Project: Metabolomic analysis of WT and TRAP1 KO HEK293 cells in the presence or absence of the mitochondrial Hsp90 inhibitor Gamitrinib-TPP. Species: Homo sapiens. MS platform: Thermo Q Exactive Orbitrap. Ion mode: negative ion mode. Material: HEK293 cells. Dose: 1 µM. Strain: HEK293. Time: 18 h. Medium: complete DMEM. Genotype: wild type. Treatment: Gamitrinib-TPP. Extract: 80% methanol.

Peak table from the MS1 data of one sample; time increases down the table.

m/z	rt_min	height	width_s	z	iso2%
168.914	10.95	7.9e4	12	-	-
169.834	10.95	7.2e4	8	-	-
162.023	10.95	7.0e4	18	-	-
168.836	10.95	6.6e4	15	-	-
254.882	10.95	6.2e4	14	-	-
172.830	10.95	6.1e4	7	-	-
252.884	10.95	5.5e4	11	-	-
96.967	10.95	5.1e4	10	-	-
163.040	10.95	4.7e4	36	-	-
411.089	10.97	1.7e5	17	-	-
386.039	10.97	1.3e5	10	-	-
319.027	10.99	2.1e5	15	-	-
95.025	10.99	1.7e5	492	-	-
131.957	10.99	1.5e5	15	-	-
189.005	10.99	1.5e5	10	-	-
226.002	10.99	5.8e4	11	-	-
154.015	11.01	6.7e4	74	-	-
191.002	11.01	5.8e4	7	-	-
212.021	11.01	3.4e4	11	-	-
231.099	11.03	1.2e5	28	-	-
171.066	11.03	1.1e5	43	-	-
387.041	11.03	7.4e4	14	-	-
778.033	11.03	6.2e4	13	-	-
142.015	11.03	4.4e4	34	-	-
155.035	11.03	3.9e4	34	-	-
165.031	11.03	3.5e4	32	-	-
154.928	11.03	3.2e4	8	-	-
113.989	11.03	3.1e4	16	-	-
131.985	11.03	2.9e4	7	-	-
576.033	11.05	1.8e5	12	1	32
348.087	11.05	1.4e5	14	-	-
421.069	11.05	7.1e4	11	-	-
321.042	11.05	6.0e4	14	-	-
221.067	11.05	4.6e4	37	-	-
368.074	11.05	3.5e4	7	-	-
540.946	11.05	3.3e4	6	-	-
423.032	11.07	2.5e5	15	-	-
425.029	11.07	1.8e5	12	-	-
480.991	11.07	8.5e4	12	-	-
389.039	11.07	7.4e4	17	-	-
385.092	11.07	4.0e4	6	-	-
174.041	11.07	3.8e4	8	-	-
304.061	11.07	3.6e4	8	-	-
297.973	11.07	3.4e4	22	-	-
263.125	11.09	2.3e5	12	-	-
720.071	11.09	2.2e5	13	1	47
432.130	11.09	2.1e5	11	-	-
170.997	11.09	1.2e5	41	-	-
76.781	11.09	1.1e5	12	-	-
590.191	11.09	9.8e4	7	-	-
143.083	11.09	7.9e4	12	-	-
340.025	11.09	7.0e4	13	-	-
780.030	11.09	4.8e4	10	-	-
439.006	11.09	4.6e4	12	-	-
311.169	11.09	3.9e4	49	-	-
147.041	11.09	3.6e4	12	-	-
127.999	11.09	3.2e4	13	-	-
133.992	11.09	2.8e4	17	-	-
344.979	11.09	2.6e4	23	-	-
367.105	11.11	1.8e5	11	-	-
637.225	11.11	1.0e5	11	-	-
482.988	11.11	8.6e4	13	-	-
339.087	11.11	7.1e4	12	-	-
970.250	11.11	5.9e4	6	-	-
381.048	11.11	5.8e4	12	-	-
695.186	11.11	5.5e4	8	-	-
404.098	11.11	5.3e4	9	-	-
169.062	11.11	4.2e4	35	-	-
124.052	11.11	3.5e4	35	-	-
169.051	11.11	3.2e4	8	-	-
73.570	11.11	2.7e4	7	-	-
342.021	11.11	2.6e4	6	-	-
370.111	11.13	1.4e5	11	-	-
318.077	11.13	1.0e5	10	-	-
106.041	11.13	5.7e4	27	-	-
140.012	11.13	4.7e4	11	-	-
366.109	11.13	4.2e4	9	-	-
427.026	11.13	4.2e4	8	-	-
424.036	11.13	3.8e4	10	-	-
265.148	11.13	3.6e4	35	-	-
170.013	11.13	3.6e4	11	-	-
233.103	11.13	3.3e4	29	-	-
183.103	11.13	3.2e4	26	-	-
992.229	11.13	3.1e4	7	-	-
329.076	11.13	3.0e4	6	-	-
238.093	11.15	1.2e5	38	-	-
578.191	11.15	8.8e4	10	-	-
481.080	11.15	8.2e4	12	-	-
127.077	11.15	4.2e4	39	-	-
194.989	11.15	4.1e4	24	-	-
216.013	11.15	4.0e4	39	-	-
84.045	11.15	3.7e4	14	-	-
225.100	11.17	2.3e5	13	1	-
135.045	11.17	1.6e5	36	-	-
321.130	11.17	1.4e5	15	-	-
544.200	11.17	8.9e4	14	-	-
444.031	11.17	4.9e4	12	-	-
378.089	11.17	4.7e4	20	-	-
220.887	11.17	4.1e4	37	-	-
168.030	11.17	4.0e4	33	-	-
